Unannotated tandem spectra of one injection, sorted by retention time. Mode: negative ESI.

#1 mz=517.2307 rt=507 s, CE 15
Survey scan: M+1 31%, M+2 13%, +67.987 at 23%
**MAJOR, above 30% of base peak** 449.244
**MODERATE, 5-30%** 75.009, 388.170, 389.229, 450.247, 513.464
**MINOR, below 5%** 99.009, 113.023, 129.016, 132.942, 164.927, 201.036, 292.030, 302.120, 367.199, 390.805, 451.251, 454.742, 480.196, 517.230

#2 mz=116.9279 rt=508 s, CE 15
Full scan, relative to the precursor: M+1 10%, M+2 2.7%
**MAJOR, above 30% of base peak** 50.904, 99.926, 106.004, 116.928
**MODERATE, 5-30%** 100.924, 116.932

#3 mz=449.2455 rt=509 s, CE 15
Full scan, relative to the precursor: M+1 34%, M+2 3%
**MAJOR, above 30% of base peak** 112.985, 156.890, 159.182, 176.979, 271.232, 274.221, 326.179, 449.247
**MODERATE, 5-30%** 114.932, 147.057, 250.016, 272.786, 276.866, 316.232, 361.209, 407.313

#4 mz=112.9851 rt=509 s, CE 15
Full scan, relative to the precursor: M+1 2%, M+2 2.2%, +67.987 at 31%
**MAJOR, above 30% of base peak** 99.927

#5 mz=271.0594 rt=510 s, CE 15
**MAJOR, above 30% of base peak** 116.926, 133.030, 175.038, 256.793
**MODERATE, 5-30%** 221.009

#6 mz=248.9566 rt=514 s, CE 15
**MAJOR, above 30% of base peak** 94.038, 127.931, 205.261

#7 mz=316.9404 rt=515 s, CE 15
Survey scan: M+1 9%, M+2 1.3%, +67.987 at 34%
**MAJOR, above 30% of base peak** 112.986
**MODERATE, 5-30%** 178.048, 199.851, 227.883, 303.027

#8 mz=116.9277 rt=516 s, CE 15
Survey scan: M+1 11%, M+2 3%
**MAJOR, above 30% of base peak** 94.927, 99.925, 116.927
**MODERATE, 5-30%** 57.002, 80.902, 83.931, 100.010, 101.923, 105.952

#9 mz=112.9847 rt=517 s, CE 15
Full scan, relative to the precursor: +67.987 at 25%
**MAJOR, above 30% of base peak** 99.925

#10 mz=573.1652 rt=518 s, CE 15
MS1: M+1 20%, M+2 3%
**MAJOR, above 30% of base peak** 573.162
**MODERATE, 5-30%** 149.000, 242.982, 314.160, 329.181, 479.185, 480.192, 509.198, 510.201, 532.285, 573.174
**MINOR, below 5%** 151.015, 179.012, 218.865, 271.916, 289.176, 325.172, 349.864, 371.838, 385.775, 392.296, 447.510, 450.652, 461.946, 479.194, 481.187, 501.554, 552.787

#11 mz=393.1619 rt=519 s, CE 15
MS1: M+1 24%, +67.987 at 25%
**MAJOR, above 30% of base peak** 183.009, 325.177
**MODERATE, 5-30%** 102.933, 107.049, 116.930, 119.046, 184.014, 221.994, 226.833, 313.201, 322.345, 325.962, 326.181, 327.185
**MINOR, below 5%** 146.920, 167.862, 169.872, 186.008, 217.831, 238.837, 255.840, 262.079, 302.215, 304.193, 326.786, 327.178, 328.177, 348.745

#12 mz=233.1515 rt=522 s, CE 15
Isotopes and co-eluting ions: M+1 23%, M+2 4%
**MAJOR, above 30% of base peak** 105.016, 111.032, 159.892, 233.152

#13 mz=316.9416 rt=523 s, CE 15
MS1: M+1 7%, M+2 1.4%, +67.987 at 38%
**MAJOR, above 30% of base peak** 99.924, 205.870, 228.133, 241.264

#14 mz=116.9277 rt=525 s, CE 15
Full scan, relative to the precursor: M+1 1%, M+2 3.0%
**MAJOR, above 30% of base peak** 99.926, 100.928, 116.927
**MODERATE, 5-30%** 72.933, 99.922, 101.924

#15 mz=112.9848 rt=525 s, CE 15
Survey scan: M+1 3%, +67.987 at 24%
**MAJOR, above 30% of base peak** 99.924

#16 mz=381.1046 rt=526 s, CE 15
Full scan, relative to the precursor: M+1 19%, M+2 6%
**MAJOR, above 30% of base peak** 83.009, 116.927, 131.957, 134.061, 196.050, 204.849, 206.869, 221.213, 368.872, 381.103
**MODERATE, 5-30%** 306.738, 328.943

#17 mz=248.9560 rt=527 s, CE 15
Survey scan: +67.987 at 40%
**MAJOR, above 30% of base peak** 93.033, 136.893, 143.885, 164.217

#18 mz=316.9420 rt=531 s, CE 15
**MAJOR, above 30% of base peak** 84.927, 85.011, 107.037, 116.930, 158.057, 162.967, 184.795, 229.015

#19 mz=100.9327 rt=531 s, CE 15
**MAJOR, above 30% of base peak** 99.924, 100.926, 100.931

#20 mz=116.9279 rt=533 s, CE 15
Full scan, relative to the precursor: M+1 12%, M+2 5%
**MAJOR, above 30% of base peak** 62.997, 99.924, 99.930, 100.924, 116.926

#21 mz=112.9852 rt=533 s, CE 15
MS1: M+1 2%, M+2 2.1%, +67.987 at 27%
**MAJOR, above 30% of base peak** 99.925
**MODERATE, 5-30%** 97.929, 97.932, 99.934

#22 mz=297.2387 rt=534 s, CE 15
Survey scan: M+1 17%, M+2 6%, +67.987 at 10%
**MAJOR, above 30% of base peak** 184.011, 184.142, 202.998, 227.080, 297.240
**MODERATE, 5-30%** 100.934, 183.006, 185.116, 197.024, 229.095

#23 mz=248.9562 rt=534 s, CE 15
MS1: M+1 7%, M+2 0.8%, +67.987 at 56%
**MAJOR, above 30% of base peak** 99.925, 112.986, 118.898, 143.896, 152.901

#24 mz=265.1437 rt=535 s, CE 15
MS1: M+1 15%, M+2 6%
**MAJOR, above 30% of base peak** 265.143
**MODERATE, 5-30%** 96.953, 96.961, 101.933, 152.966, 158.115, 159.890, 194.036

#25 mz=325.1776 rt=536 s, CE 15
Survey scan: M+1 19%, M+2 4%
**MAJOR, above 30% of base peak** 183.011, 325.178
**MODERATE, 5-30%** 79.957, 108.978, 119.050, 130.897, 132.048, 139.919, 146.921, 184.012, 185.002, 197.025, 246.271, 267.068, 302.859, 307.677, 311.308
**MINOR, below 5%** 78.979, 92.076, 120.052, 133.063, 133.985, 145.029, 151.839, 171.007, 196.990, 211.129, 307.750

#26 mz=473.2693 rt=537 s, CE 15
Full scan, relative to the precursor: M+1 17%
**MAJOR, above 30% of base peak** 473.272
**MODERATE, 5-30%** 205.159, 252.085, 364.039, 457.238, 458.248
**MINOR, below 5%** 185.012, 187.004, 195.048, 198.923, 224.860, 230.106, 326.112, 339.196, 340.188, 343.956, 378.155, 387.188, 387.335, 394.981, 426.955, 429.181, 429.277, 431.116

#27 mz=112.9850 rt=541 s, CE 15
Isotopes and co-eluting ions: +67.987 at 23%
**MAJOR, above 30% of base peak** 62.968, 87.415, 99.926

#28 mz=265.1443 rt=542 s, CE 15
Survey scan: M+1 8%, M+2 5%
**MAJOR, above 30% of base peak** 96.959, 97.117, 97.130, 216.987, 225.221, 265.144
**MODERATE, 5-30%** 99.920, 153.123, 198.088, 235.047, 251.044

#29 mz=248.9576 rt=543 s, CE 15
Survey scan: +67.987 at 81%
**MAJOR, above 30% of base peak** 234.110
**MODERATE, 5-30%** 148.051, 150.056, 151.023, 160.892, 174.983, 177.130, 202.035, 205.120, 206.124, 209.967, 218.080, 220.094, 220.139, 232.829, 235.115
**MINOR, below 5%** 188.120, 189.124, 196.773, 204.111, 236.119

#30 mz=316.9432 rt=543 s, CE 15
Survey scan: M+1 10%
**MAJOR, above 30% of base peak** 65.064, 164.972, 180.992, 181.033, 197.191, 199.849

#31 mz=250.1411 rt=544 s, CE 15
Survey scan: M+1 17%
**MAJOR, above 30% of base peak** 217.171, 250.138
**MODERATE, 5-30%** 68.043, 91.941, 112.860, 116.927, 125.000, 129.880, 142.883, 153.995, 158.069, 159.891, 185.922, 200.098, 210.962, 216.852, 223.087, 235.114, 243.088

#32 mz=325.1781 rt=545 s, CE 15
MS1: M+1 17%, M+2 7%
**MAJOR, above 30% of base peak** 183.010, 184.019, 325.180
**MODERATE, 5-30%** 99.929, 118.960, 119.048, 149.022, 156.995, 181.019, 184.013, 218.769, 265.247, 266.144, 266.258, 285.130, 310.118
**MINOR, below 5%** 79.958, 102.949, 184.060, 197.190, 207.024, 209.025, 263.238, 265.119

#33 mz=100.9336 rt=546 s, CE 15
**MAJOR, above 30% of base peak** 99.925

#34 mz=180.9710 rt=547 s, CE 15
**MAJOR, above 30% of base peak** 117.034, 153.005

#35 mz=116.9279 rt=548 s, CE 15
**MAJOR, above 30% of base peak** 99.925, 116.928
**MODERATE, 5-30%** 98.066, 99.886, 111.003

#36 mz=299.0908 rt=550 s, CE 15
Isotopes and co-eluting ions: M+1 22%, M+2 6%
**MAJOR, above 30% of base peak** 116.928, 141.126, 163.040, 182.152, 184.061, 251.226, 253.250, 271.225, 276.198, 281.238, 281.245

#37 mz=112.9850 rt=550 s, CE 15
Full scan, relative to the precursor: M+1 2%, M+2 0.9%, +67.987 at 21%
**MAJOR, above 30% of base peak** 99.925, 99.928

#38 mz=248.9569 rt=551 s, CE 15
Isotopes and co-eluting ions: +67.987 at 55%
**MAJOR, above 30% of base peak** 99.927, 145.040, 161.008, 189.125, 205.157, 205.162, 232.828, 234.112

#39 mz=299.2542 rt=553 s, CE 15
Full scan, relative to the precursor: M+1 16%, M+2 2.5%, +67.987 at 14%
**MAJOR, above 30% of base peak** 299.255
**MODERATE, 5-30%** 81.990, 95.093, 191.045, 204.180, 278.907, 281.242
**MINOR, below 5%** 93.899, 96.869, 98.952, 105.128, 117.926, 123.019, 123.908, 129.877, 143.179, 145.904, 183.853, 185.075, 198.027, 220.794, 220.891, 240.203, 251.922, 253.250, 254.992, 278.162, 286.265

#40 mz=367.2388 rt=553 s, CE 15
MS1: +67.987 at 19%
**MAJOR, above 30% of base peak** 57.923, 187.962, 192.943, 225.147, 233.826, 245.078, 282.249, 293.280, 299.196, 299.251, 300.256, 308.742, 319.025, 323.197, 325.138, 327.245, 349.074
**MODERATE, 5-30%** 300.251

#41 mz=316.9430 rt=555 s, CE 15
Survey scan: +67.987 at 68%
**MAJOR, above 30% of base peak** 99.926, 112.984, 113.988, 115.004, 116.929, 166.864, 228.894, 232.986, 233.990, 242.072, 275.033
**MODERATE, 5-30%** 97.929, 181.037, 204.961

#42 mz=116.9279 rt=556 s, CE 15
**MAJOR, above 30% of base peak** 50.011, 60.046, 99.926, 105.965
**MODERATE, 5-30%** 60.059, 74.099, 81.966, 100.052, 104.089, 112.881, 116.925

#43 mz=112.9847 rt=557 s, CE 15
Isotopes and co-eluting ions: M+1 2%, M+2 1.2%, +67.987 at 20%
**MAJOR, above 30% of base peak** 79.623, 99.927
**MODERATE, 5-30%** 101.232

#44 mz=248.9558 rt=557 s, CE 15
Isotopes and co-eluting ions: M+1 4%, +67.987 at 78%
**MAJOR, above 30% of base peak** 112.864, 116.926, 131.025, 149.056, 186.100, 190.856, 215.937

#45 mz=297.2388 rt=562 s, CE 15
**MAJOR, above 30% of base peak** 183.010
**MODERATE, 5-30%** 68.025, 99.927, 111.081, 119.048, 133.068, 138.907, 142.887, 180.827, 196.953, 197.025, 198.033, 214.024, 225.057, 227.050, 239.831, 279.752, 297.239

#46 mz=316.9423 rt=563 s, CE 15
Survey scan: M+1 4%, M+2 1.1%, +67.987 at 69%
**MAJOR, above 30% of base peak** 84.991, 94.980, 99.922, 112.983, 116.927, 170.057, 173.983, 175.007, 226.031, 238.794
**MODERATE, 5-30%** 112.987, 162.088, 272.788

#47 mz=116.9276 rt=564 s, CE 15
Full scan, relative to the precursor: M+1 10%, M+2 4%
**MAJOR, above 30% of base peak** 99.925, 116.927
**MODERATE, 5-30%** 52.902, 53.982, 59.985, 78.943, 80.053, 82.970, 83.964, 92.998, 100.926, 101.923, 108.936, 113.081

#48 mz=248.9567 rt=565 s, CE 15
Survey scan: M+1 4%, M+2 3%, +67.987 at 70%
**MAJOR, above 30% of base peak** 137.104, 205.161, 210.094, 232.826

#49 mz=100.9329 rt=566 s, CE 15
**MAJOR, above 30% of base peak** 99.923

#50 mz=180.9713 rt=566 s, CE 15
**MAJOR, above 30% of base peak** 163.870

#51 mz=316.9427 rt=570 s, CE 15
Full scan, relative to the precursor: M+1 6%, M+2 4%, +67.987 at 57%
**MAJOR, above 30% of base peak** 199.851, 216.850, 258.841
**MODERATE, 5-30%** 99.927, 134.894, 219.069, 261.842

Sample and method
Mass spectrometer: Waters SYNAPT G2-S
